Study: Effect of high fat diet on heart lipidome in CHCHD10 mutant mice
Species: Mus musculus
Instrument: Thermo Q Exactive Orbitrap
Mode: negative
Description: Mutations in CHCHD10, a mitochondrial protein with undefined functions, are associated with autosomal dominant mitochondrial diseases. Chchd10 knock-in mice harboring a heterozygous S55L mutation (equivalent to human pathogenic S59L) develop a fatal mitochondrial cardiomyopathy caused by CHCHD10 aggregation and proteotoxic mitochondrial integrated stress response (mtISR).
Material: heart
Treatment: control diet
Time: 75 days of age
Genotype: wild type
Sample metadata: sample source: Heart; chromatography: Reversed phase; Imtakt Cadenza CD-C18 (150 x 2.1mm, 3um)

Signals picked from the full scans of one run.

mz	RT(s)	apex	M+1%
795.5194	816	3.9e5	54
841.5367	816	1.4e5	45
1474.8288	816	1.3e5	88
1034.5363	816	1.2e5	63
905.5162	816	5.8e4	-
1102.5243	816	4.3e4	63
966.5485	817	4.5e5	49
915.5517	817	2.6e5	-
892.5332	817	2.3e5	53
983.5383	817	1.2e5	-
888.5334	817	1.1e5	62
652.4568	817	1.1e5	45
1028.5138	817	6.1e4	55
814.5197	817	5.3e4	59
909.5202	817	5.3e4	44
982.5231	817	4.4e4	-
960.5204	818	8.1e4	52
1051.5243	818	5.8e4	-
956.5194	818	5.5e4	69
973.5092	818	5.0e4	44
904.5120	820	9.4e4	-
783.4828	820	5.0e4	-
908.5028	820	4.9e4	-
687.4616	820	4.4e4	41
901.5442	822	6.7e5	59
906.5075	822	6.8e4	-
969.5350	822	6.8e4	58
1046.4924	822	5.9e4	61
900.5168	822	5.0e4	-
916.5321	823	5.0e5	60
838.5189	823	1.3e5	-
985.5251	823	9.5e4	64
821.5356	823	8.7e4	-
978.5038	823	6.0e4	64
1017.4940	824	1.4e5	69
854.4837	824	4.5e4	-
949.5067	825	4.3e5	56
745.5037	825	1.2e5	53
1034.4805	825	6.0e4	69
1085.4807	825	5.8e4	67
1011.4783	825	5.1e4	68
984.5196	827	1.8e5	-
966.4958	827	1.8e5	60
837.4900	827	9.2e4	-
939.4785	827	5.6e4	69
902.4977	827	5.1e4	55
932.5078	827	4.8e4	-
834.5088	828	4.1e5	53
1331.6006	828	1.2e5	72
665.2969	828	5.8e4	-
992.5638	828	4.6e4	58
719.5354	829	3.6e5	40
924.5770	829	2.4e5	55
788.5244	829	7.8e4	-
787.5246	829	6.0e4	-
1353.5810	829	4.5e4	59
744.4924	830	7.7e4	-
722.4988	831	9.7e4	41
1052.5121	833	5.7e4	-
975.5261	834	9.5e4	-
816.5202	835	4.4e4	44
810.5089	837	1.5e5	47
907.4969	837	5.3e4	-
839.5071	839	1.7e5	61
760.4933	840	3.6e5	49
723.4615	840	9.7e4	49
856.4965	840	8.4e4	-
877.5415	840	4.4e4	77
748.5129	842	1.2e5	-
896.4688	842	5.2e4	63
891.4791	842	4.8e4	-
828.4813	843	1.3e5	62
871.5502	843	5.7e4	80
1095.5111	845	7.8e4	-
762.5412	845	7.3e4	-
1146.5120	845	7.2e4	44
588.4671	846	2.8e5	35
1027.5245	846	2.3e5	49
1078.5234	846	2.3e5	-
1072.5043	846	2.0e5	49
1026.5075	846	1.8e5	-
813.5386	846	1.5e5	-
994.5197	846	9.9e4	85
1000.5032	846	9.8e4	68
1140.4933	846	8.5e4	-
948.5602	846	8.4e4	-
749.5174	846	6.9e4	-
1157.4799	846	6.1e4	-
1094.4959	846	5.7e4	-
1044.5124	846	5.2e4	-
782.5342	846	4.7e4	-
959.5360	847	6.1e5	53
798.5292	847	5.4e5	57
932.5209	847	3.4e5	59
1020.4919	847	1.6e5	-
976.5279	847	1.3e5	56
1090.4793	847	1.1e5	40
1088.4792	847	6.7e4	98
643.4344	847	6.4e4	-
1129.4798	847	4.5e4	-
927.5330	848	2.2e5	-
786.5060	848	1.3e5	-
716.4661	848	7.3e4	-
1065.9964	848	5.4e4	-
685.5257	848	5.4e4	-
1023.4906	849	1.3e5	88
1019.4932	849	8.1e4	-
221.1542	849	7.3e4	-
1575.1082	849	6.8e4	-
877.2155	849	6.5e4	-
218.7680	849	5.7e4	-
309.1705	850	7.0e4	-
917.5670	850	6.1e4	-
293.1758	852	3.5e5	-
988.5394	852	1.4e5	74
218.8934	852	1.1e5	-
873.8768	852	1.0e5	69
918.5862	852	9.9e4	-
650.9491	852	6.4e4	-
481.3318	852	5.7e4	-
814.5385	853	6.4e5	64
926.5323	853	3.9e5	-
236.1052	853	1.2e5	-
1080.5394	853	1.2e5	-
787.5106	853	8.5e4	-
218.5198	853	7.9e4	-
867.5345	854	3.0e5	35
218.6425	854	2.5e5	-
1022.4903	854	1.9e5	-
1004.5189	855	4.9e5	55
958.5220	855	4.2e5	-
1266.9843	855	1.2e5	-
1015.6398	855	9.8e4	-
875.6777	855	9.6e4	-
749.5445	855	7.6e4	-
1576.1106	855	7.0e4	-
1079.5333	856	1.5e5	-
731.4861	856	7.8e4	37
294.1789	856	6.8e4	-
1065.4855	856	6.5e4	-
796.5195	859	9.7e4	-
908.5378	859	6.9e4	-
734.4763	860	5.4e5	38
1061.4926	860	9.8e4	97
632.4927	860	9.4e4	-
1089.4896	860	8.2e4	-
473.2820	860	7.5e4	-
977.5263	860	5.7e4	-
1025.4941	860	5.3e4	-
857.5876	861	1.1e5	-
1028.5255	861	7.6e4	-
949.5052	862	7.8e4	-
790.5015	862	7.0e4	-
764.5141	862	7.0e4	-
1129.4741	862	5.6e4	-
1017.4928	862	5.5e4	-
1140.4917	862	5.4e4	-
216.4969	862	4.9e4	-
956.4394	862	4.8e4	-
214.3828	863	8.3e4	-
1055.4612	863	8.0e4	66
1000.5047	863	7.9e4	-
853.5794	863	6.1e4	-
855.4990	863	5.5e4	-
942.4959	864	4.1e5	47
993.4932	864	2.9e5	68
987.4776	864	1.7e5	56
915.4781	864	1.3e5	68
1010.4798	864	9.7e4	52
842.5402	864	7.0e4	-
861.4900	864	6.6e4	-
957.4429	864	6.0e4	-
1307.5957	864	5.9e4	-
1002.4469	864	5.8e4	-
1078.4668	864	5.1e4	-
878.4966	866	2.1e5	47
588.4670	866	1.2e5	46
922.4854	866	5.3e4	-
831.5022	866	4.9e4	-
954.5326	867	8.6e4	-
895.4835	867	7.4e4	-
815.5187	867	6.1e4	-
745.5040	867	4.7e4	-
736.4930	868	2.7e5	51
1566.9634	868	7.6e4	-
983.4600	869	1.1e5	-
1013.4929	870	2.2e5	48
941.4929	870	1.9e5	-
967.4955	870	1.6e5	-
1036.4972	870	1.3e5	-
985.4620	870	6.2e4	-
248.9213	870	6.0e4	-
906.4236	870	4.5e4	-
968.5118	871	5.6e5	52
1019.5095	871	4.3e5	63
220.8858	871	1.1e5	-
950.5905	871	8.2e4	71
1025.4632	871	7.1e4	72
1050.4400	871	6.7e4	76
814.5134	871	6.6e4	-
